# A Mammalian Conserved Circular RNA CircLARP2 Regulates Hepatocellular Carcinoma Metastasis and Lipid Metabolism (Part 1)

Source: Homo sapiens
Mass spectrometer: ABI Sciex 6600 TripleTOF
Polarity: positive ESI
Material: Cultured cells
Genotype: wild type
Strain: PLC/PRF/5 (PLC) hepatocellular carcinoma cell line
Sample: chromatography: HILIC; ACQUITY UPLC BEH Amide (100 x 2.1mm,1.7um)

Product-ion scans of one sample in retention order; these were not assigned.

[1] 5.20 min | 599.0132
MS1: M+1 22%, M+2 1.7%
M/Z	abundance (%)
104.9938	9.7
186.9934	25.8
187.9978	7.7
188.9972	11.9
268.9987	100.0
269.9976	24.7
271.0053	57.0
292.9581	6.9
350.9941	4.4
353.0216	2.8
433.0036	2.8
435.0030	6.0

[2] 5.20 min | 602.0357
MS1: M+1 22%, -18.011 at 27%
M/Z	abundance (%)
186.9877	4.7
192.0249	39.8
214.0133	4.7
265.9949	4.7
268.9987	7.6
274.0256	100.0
296.0134	14.4
347.9915	9.9
356.0220	75.6
378.0166	9.2
429.9824	7.2
430.0145	11.3
438.0329	4.7
459.9975	3.5

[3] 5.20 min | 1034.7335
M/Z	abundance (%)
268.9987	57.7
350.9968	9.5
433.0006	67.0
515.0074	100.0
516.0093	24.3
597.0138	42.3
679.0169	57.4
761.0258	53.2
843.0389	53.2
844.0143	20.2
925.0119	27.8
926.0379	13.4
1007.0293	29.5
1008.0239	12.3

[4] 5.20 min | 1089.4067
M/Z	abundance (%)
269.0034	16.1
433.0036	34.6
515.0074	100.0
516.0125	5.8
597.0138	55.3
679.0132	62.3
761.0220	74.5
762.0147	6.8
843.0266	93.8
844.0266	12.4
925.0247	36.5
926.0251	7.1
1007.0338	25.5
1008.0195	7.0

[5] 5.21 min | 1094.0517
M/Z	abundance (%)
269.0011	21.2
432.9890	26.5
514.9915	37.4
597.0069	26.5
602.0510	21.2
679.0169	29.0
706.0405	45.5
761.0065	21.2
788.0288	35.6
843.0144	26.5
870.0291	100.0
952.0421	31.6
1033.9989	32.6
1034.0713	49.2

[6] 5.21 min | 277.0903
M/Z	abundance (%)
277.0790	100.0
277.0954	79.2

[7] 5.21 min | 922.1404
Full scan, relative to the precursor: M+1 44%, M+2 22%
M/Z	abundance (%)
268.9895	65.6
432.9802	65.6
433.0269	65.6
514.9947	65.6
516.0220	65.6
593.9824	65.6
593.9995	65.6
594.0201	65.6
676.0103	100.0
676.0359	100.0
676.0505	100.0
679.0023	65.6
758.0090	100.0
758.0554	100.0

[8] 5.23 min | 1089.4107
M/Z	abundance (%)
268.9962	14.7
433.0002	31.6
515.0102	100.0
516.0089	5.6
597.0167	57.2
679.0126	64.4
761.0174	89.8
762.0140	6.6
843.0177	87.4
844.0176	10.5
925.0196	35.4
926.0370	6.4
1007.0417	22.7
1008.0453	7.1

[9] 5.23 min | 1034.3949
M/Z	abundance (%)
186.9913	8.3
268.9985	48.6
351.0070	14.1
433.0090	67.5
515.0070	100.0
597.0063	38.4
679.0200	58.9
761.0406	36.3
843.0218	62.2
844.0503	8.7
925.0196	33.6
926.0328	8.6
1007.0284	40.7
1008.0096	9.1

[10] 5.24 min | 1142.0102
M/Z	abundance (%)
432.9944	56.2
515.0102	100.0
597.0167	35.4
679.0090	59.3
761.0174	45.1
843.0055	55.2
925.0239	43.1
925.0581	28.9
948.9739	20.4
949.0085	36.3
949.0345	21.5
1007.0061	35.9
1031.0089	41.2
1113.0333	62.5

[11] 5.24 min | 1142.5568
M/Z	abundance (%)
433.0120	56.0
515.0070	100.0
597.0029	52.4
678.9980	51.9
761.0406	39.1
843.0055	53.7
843.0381	37.1
925.0324	32.2
949.9828	29.9
1007.0061	31.2
1007.0373	32.5
1030.9999	46.0
1112.9911	55.5
1114.0369	47.3

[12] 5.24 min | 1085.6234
M/Z	abundance (%)
268.9984	50.0
432.9942	50.0
433.0293	50.0
514.9908	50.0
515.0291	76.2
596.9821	50.0
597.0302	50.0
679.0050	50.0
761.0132	50.0
843.0377	50.0
922.0043	100.0
922.0512	50.0
925.0106	50.0
1004.0112	50.0

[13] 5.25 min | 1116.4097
M/Z	abundance (%)
268.9984	32.3
433.0001	51.0
515.0131	100.0
516.0214	8.1
597.0026	38.8
679.0197	57.9
761.0132	42.8
843.0051	76.4
843.9968	7.3
844.0295	6.9
925.0106	42.5
1007.0234	53.3
1008.0315	11.7
1089.0292	37.1

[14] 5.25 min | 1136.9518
M/Z	abundance (%)
515.0004	43.9
808.9495	33.8
842.9929	33.8
843.0704	26.8
890.9303	26.8
890.9722	33.8
972.9008	63.7
972.9665	100.0
973.0016	26.8
1007.0368	26.8
1054.8967	26.8
1054.9469	58.6
1055.0017	26.8
1136.9427	35.0

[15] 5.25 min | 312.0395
M/Z	abundance (%)
148.0330	100.0
221.8437	4.2
222.0782	4.2
222.2542	8.4
222.7467	8.4
223.1433	4.2
224.7583	12.6
225.2136	4.2
226.9123	4.2
227.1410	8.4
228.8001	4.2
228.9575	4.2
228.9702	4.2
229.1446	12.6

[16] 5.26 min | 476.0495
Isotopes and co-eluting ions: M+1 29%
M/Z	abundance (%)
104.9937	11.7
148.0313	100.0
186.9951	11.7
187.9860	2.9
188.9912	2.9
230.0367	8.8
268.9799	2.9
269.0030	8.8
271.0049	2.9
312.0135	5.8
312.0458	11.7

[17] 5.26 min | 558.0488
M/Z	abundance (%)
104.9908	3.9
148.0364	66.2
186.9951	7.9
188.0034	3.9
230.0240	7.9
230.0367	11.3
268.9984	25.4
269.9973	3.9
270.0088	3.9
270.9910	3.9
271.0096	5.9
272.0145	3.9
312.0433	100.0

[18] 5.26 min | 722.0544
M/Z	abundance (%)
186.9970	11.0
268.9961	47.9
269.9973	13.8
271.0049	13.8
312.0309	100.0
350.9910	11.0
394.0396	13.8
432.9971	20.8
434.0065	11.0
435.0288	13.8
476.0538	41.3
515.0164	17.5
516.0214	13.8
558.0411	22.2

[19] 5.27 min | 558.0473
M/Z	abundance (%)
104.9909	13.4
148.0365	96.8
186.9971	19.5
187.9939	3.4
188.9990	3.4
190.0088	2.1
230.0412	17.4
268.9940	34.4
270.0090	10.6
271.0005	8.1
311.0687	2.1
311.0935	2.1
312.0460	100.0
433.0033	3.4

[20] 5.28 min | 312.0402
M/Z	abundance (%)
148.0348	100.0

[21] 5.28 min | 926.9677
M/Z	abundance (%)
268.9986	25.1
433.0062	53.6
434.0127	26.2
435.0115	37.8
515.0071	91.6
516.0153	54.2
517.0085	100.0
597.0134	46.7
598.0026	29.1
599.0202	89.6
679.0091	18.6
680.0165	16.9
681.0099	49.2
763.0230	22.3

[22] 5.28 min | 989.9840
M/Z	abundance (%)
104.9894	11.5
186.9933	11.5
187.0048	11.5
268.9940	100.0
433.0062	57.7
515.0230	50.9
599.0408	11.5
662.0021	11.5
702.9629	15.1
743.9720	15.1
784.9858	40.9
825.9728	15.1
866.9971	19.0
948.9394	15.1

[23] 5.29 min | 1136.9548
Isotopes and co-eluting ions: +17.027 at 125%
M/Z	abundance (%)
269.0051	14.6
514.9841	16.3
515.0160	32.5
678.9899	14.6
726.9255	14.6
808.9130	16.3
842.9922	15.4
843.0249	14.6
890.9548	50.4
925.0485	17.1
972.9351	100.0
1007.0004	16.3
1054.9417	87.0
1136.9703	39.0

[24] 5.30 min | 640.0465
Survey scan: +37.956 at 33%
M/Z	abundance (%)
104.9893	11.5
148.0346	42.6
186.9988	19.0
230.0408	5.9
268.9959	56.4
270.0063	19.5
271.0001	15.9
312.0406	100.0
433.0173	8.5
433.9974	5.1
434.0150	6.2
435.0021	7.2
476.0290	7.4
476.0596	7.4

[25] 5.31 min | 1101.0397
M/Z	abundance (%)
269.0073	34.6
432.9967	51.8
515.0126	100.0
597.0054	58.3
679.0116	59.3
761.0356	40.2
784.9766	7.7
842.9960	56.0
866.9708	14.0
925.0225	34.6
948.9767	34.0
1007.0224	21.4
1007.0759	15.4
1031.0118	48.1

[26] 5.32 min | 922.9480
M/Z	abundance (%)
186.9891	25.0
268.9889	50.0
269.0050	25.0
292.9622	25.0
514.9839	75.0
594.9128	50.0
594.9368	50.0
676.9333	100.0
676.9772	50.0
758.8973	50.0
758.9747	100.0
840.9043	50.0
840.9451	50.0
840.9777	50.0

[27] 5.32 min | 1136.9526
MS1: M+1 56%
M/Z	abundance (%)
515.0286	38.9
843.0082	58.3
843.0491	38.9
866.9832	38.9
890.8958	38.9
890.9713	38.9
948.9421	38.9
948.9854	38.9
972.9391	97.2
972.9698	77.8
973.0049	38.9
1007.0045	38.9
1054.9595	100.0
1055.0051	58.3

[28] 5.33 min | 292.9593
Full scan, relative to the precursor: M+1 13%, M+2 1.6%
M/Z	abundance (%)
84.9602	4.0
128.9507	100.0

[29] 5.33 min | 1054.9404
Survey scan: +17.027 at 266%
M/Z	abundance (%)
433.0059	16.0
679.0049	21.0
726.9146	21.0
726.9373	26.5
726.9752	16.0
808.8855	15.5
808.9294	38.0
808.9894	26.0
842.9968	16.0
890.8882	26.0
890.9595	72.5
891.0057	55.5
972.9796	100.0
1007.0099	16.0

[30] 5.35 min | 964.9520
M/Z	abundance (%)
269.0007	58.9
433.0205	38.4
515.0004	38.4
620.9776	38.4
636.9205	47.9
636.9489	100.0
636.9737	53.4
636.9950	53.4
702.9996	47.9
718.9122	76.7
718.9575	86.3
800.9081	47.9
800.9955	83.5
882.9703	61.6

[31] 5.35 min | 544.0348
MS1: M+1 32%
M/Z	abundance (%)
104.9951	19.0
134.0197	47.5
186.9951	38.0
216.0158	19.0
244.9447	19.0
268.9868	28.5
269.0122	19.0
297.9794	9.5
298.0230	100.0
298.0764	9.5
326.9521	19.0
380.0981	9.5
408.9338	19.0
490.9560	19.0

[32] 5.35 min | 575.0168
M/Z	abundance (%)
104.9879	33.3
186.9932	66.7
187.0028	33.3
246.9479	100.0
246.9590	33.3
246.9899	66.7
247.0054	100.0
266.9396	33.3
268.9891	66.7
269.0191	33.3
271.0072	33.3
329.0135	100.0
329.0364	33.3
329.0695	33.3

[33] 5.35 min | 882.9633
M/Z	abundance (%)
268.9776	50.0
268.9937	75.0
269.0191	50.0
390.9438	50.0
432.9912	50.0
433.0088	50.0
472.9377	75.0
515.0099	75.0
554.9185	50.0
554.9416	75.0
554.9880	50.0
636.9524	100.0
702.9847	100.0
718.9386	100.0

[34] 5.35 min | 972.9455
M/Z	abundance (%)
269.0145	26.2
432.9941	26.2
514.9780	26.2
515.0131	26.2
515.0322	26.2
644.9034	26.2
644.9320	39.4
726.9107	39.4
726.9713	65.6
761.0247	26.2
808.8975	65.6
808.9414	100.0
890.9260	85.0
890.9889	52.5

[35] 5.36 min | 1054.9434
M/Z	abundance (%)
269.0007	21.4
514.9875	21.4
515.0099	14.3
515.0258	14.3
644.9534	14.3
726.9221	14.3
726.9600	21.4
808.9014	35.7
808.9414	35.7
843.0254	14.3
890.9302	100.0
972.8875	21.4
972.9401	75.5
1054.9331	37.7

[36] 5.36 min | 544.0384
M/Z	abundance (%)
104.9922	23.7
134.0213	100.0
186.9893	39.5
216.0179	23.7
244.9469	23.7
268.9776	7.9
268.9961	31.6
269.0122	15.8
298.0255	93.6
326.9216	15.8
326.9445	15.8
408.9480	23.7
430.8972	7.9
431.9246	7.9

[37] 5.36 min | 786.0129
M/Z	abundance (%)
104.9951	11.6
128.9523	15.5
268.9937	19.4
292.9649	49.6
293.9615	35.1
374.9595	68.3
375.9615	34.7
456.9669	73.6
457.9798	73.0
538.9570	62.0
539.9688	100.0
620.9706	19.4
621.9725	63.3
703.9724	15.5

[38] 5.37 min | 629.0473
M/Z	abundance (%)
136.9359	9.3
202.9719	18.6
219.0396	55.8
269.0029	27.9
301.0386	74.8
323.0229	72.6
383.0405	99.1
383.0515	61.1
383.0955	18.6
405.0216	100.0
405.0442	27.9
465.0769	18.6
486.9971	27.9
487.0312	61.1

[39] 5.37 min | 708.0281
M/Z	abundance (%)
104.9893	14.2
186.9912	26.3
268.9983	100.0
298.0254	70.4
380.0322	9.4
408.9479	9.4
432.9940	14.2
433.0349	9.4
462.0212	23.6
462.0635	9.4
594.9304	14.2
676.9301	14.2
676.9484	18.9
676.9813	14.2

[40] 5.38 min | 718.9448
M/Z	abundance (%)
104.9850	40.0
160.0330	60.0
186.9950	60.0
226.9884	60.0
268.9937	100.0
292.9552	60.0
308.9406	100.0
374.9812	40.0
390.9632	40.0
390.9882	80.0
472.9284	40.0
472.9528	60.0
472.9773	40.0
538.9699	60.0

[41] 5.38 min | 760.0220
M/Z	abundance (%)
104.9893	18.3
186.9893	54.8
268.9914	54.8
349.9938	18.3
350.0122	18.3
432.0092	54.8
432.0325	18.3
433.0262	18.3
453.9738	18.3
513.9929	36.5
514.0153	36.5
536.0053	54.8
536.0215	36.5
618.0150	100.0

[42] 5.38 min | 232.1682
M/Z	abundance (%)
133.0891	25.0
160.0703	50.0
160.0775	25.0
161.0728	50.0
161.0836	100.0

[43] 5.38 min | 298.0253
M/Z	abundance (%)
134.0180	100.0
157.0164	25.0

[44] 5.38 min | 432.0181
M/Z	abundance (%)
104.9879	66.7
156.0056	33.3
186.9912	33.3
207.9996	33.3
350.0043	100.0
350.0306	100.0

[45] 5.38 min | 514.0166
M/Z	abundance (%)
104.9865	20.0
187.0008	20.0
268.9960	40.0
350.0122	100.0
371.9858	20.0
372.0102	20.0

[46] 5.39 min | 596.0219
M/Z	abundance (%)
104.9937	66.7
104.9994	33.3
128.9506	33.3
186.9873	66.7
268.9937	33.3
349.9938	66.7
350.0148	100.0
430.9583	66.7
432.0208	100.0
453.9767	33.3
512.9135	33.3
512.9390	33.3
535.9858	33.3

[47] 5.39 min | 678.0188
M/Z	abundance (%)
104.9836	25.0
186.9912	50.0
269.0006	50.0
350.0148	50.0
432.0033	100.0
432.0238	25.0
433.0028	25.0
453.9827	50.0
497.9677	25.0
514.0312	50.0
535.9890	25.0
536.0151	50.0
536.0281	25.0
596.2130	25.0

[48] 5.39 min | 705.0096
M/Z	abundance (%)
128.9506	21.9
292.9600	64.6
293.9638	43.8
294.9669	100.0
332.9478	21.9
332.9683	21.9
374.9458	21.9
375.9669	21.9
376.9621	32.8
398.9305	32.8
456.9667	43.8
458.9665	32.8
458.9876	32.8
480.9195	57.3

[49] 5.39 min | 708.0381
M/Z	abundance (%)
104.9922	40.3
186.9969	83.4
268.9868	66.8
269.0029	100.0
270.0018	13.4
298.0254	81.8
350.9777	13.4
380.0103	13.4
380.0322	13.4
432.9940	26.8
433.0203	13.4
462.0303	53.7
676.9301	26.8
676.9960	26.8

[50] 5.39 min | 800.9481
M/Z	abundance (%)
104.9865	33.3
186.9873	33.3
268.9960	66.7
308.9332	33.3
308.9529	66.7
374.9349	33.3
374.9730	33.3
390.9354	33.3
391.0104	100.0
472.9375	66.7
472.9620	66.7
538.9732	100.0
554.9282	100.0
554.9713	66.7

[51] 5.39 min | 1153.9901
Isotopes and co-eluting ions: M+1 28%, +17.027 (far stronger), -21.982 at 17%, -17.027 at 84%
M/Z	abundance (%)
268.9890	34.0
432.9999	68.0
433.0203	51.0
515.0257	100.0
596.9818	34.0
597.0264	34.0
866.9962	51.0
948.9904	51.0
949.0206	51.0
989.9766	51.0
1030.9358	51.0
1030.9808	68.0
1031.0170	68.0
1112.9901	85.0

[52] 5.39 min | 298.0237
M/Z	abundance (%)
134.0197	100.0
157.0218	33.3
157.0359	33.3

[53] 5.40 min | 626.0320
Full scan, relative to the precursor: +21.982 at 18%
M/Z	abundance (%)
104.9894	30.1
134.0132	45.2
186.9912	60.2
187.0047	30.1
268.9891	74.9
269.0191	30.1
298.0255	100.0
408.9366	30.1
408.9651	30.1
408.9821	30.1
490.9591	30.1
512.9360	30.1
512.9551	30.1
594.9374	45.2

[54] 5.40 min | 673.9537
M/Z	abundance (%)
104.9908	33.3
128.9507	33.3
186.9912	33.3
268.9822	33.3
268.9984	100.0
344.9751	66.7
345.9806	66.7
346.0094	33.3
368.0071	33.3
427.9852	33.3
480.9289	66.7
532.0405	33.3
562.9015	33.3
668.8854	100.0

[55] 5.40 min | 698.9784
M/Z	abundance (%)
104.9865	66.7
202.9519	33.3
202.9779	100.0
268.9937	100.0
269.0076	100.0
284.9581	33.3
433.0000	66.7
453.1210	33.3
453.1718	33.3
456.9819	66.7
494.0183	33.3
515.0259	33.3
538.9342	33.3
620.9706	66.7

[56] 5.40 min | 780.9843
M/Z	abundance (%)
268.9937	100.0
284.9581	66.7
350.9989	33.3
433.0000	33.3
448.9667	33.3
514.9971	33.3
530.9747	33.3
534.0455	33.3
538.9538	33.3
620.9356	33.3
702.9549	33.3

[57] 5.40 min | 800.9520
M/Z	abundance (%)
186.9893	33.3
268.9961	66.7
292.9817	33.3
308.9333	100.0
390.9077	33.3
390.9438	100.0
390.9994	66.7
472.9163	66.7
472.9377	100.0
495.0402	66.7
538.9603	66.7
554.9515	100.0
636.9418	66.7
636.9559	66.7

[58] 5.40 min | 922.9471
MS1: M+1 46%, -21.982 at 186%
M/Z	abundance (%)
268.9845	25.0
594.9100	50.0
597.0026	25.0
676.9011	50.0
676.9816	50.0
758.9135	75.0
840.9581	100.0
841.0110	50.0

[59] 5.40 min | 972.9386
M/Z	abundance (%)
269.0007	13.7
350.9989	6.9
432.9854	6.9
434.0182	6.9
480.9227	13.7
562.9214	20.6
562.9415	13.7
644.9320	27.2
644.9499	20.6
726.8804	13.7
726.9259	52.8
808.9454	100.0
890.9470	49.4
891.0057	20.4

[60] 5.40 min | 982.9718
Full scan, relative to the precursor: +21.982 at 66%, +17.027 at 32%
M/Z	abundance (%)
490.9560	40.0
514.9876	40.0
515.0291	80.0
572.9377	40.0
572.9714	60.0
654.9485	79.5
654.9701	99.5
736.9358	80.0
758.9367	100.0
758.9871	60.0
818.9681	79.5
840.9133	60.0
840.9703	80.0
922.9432	80.0
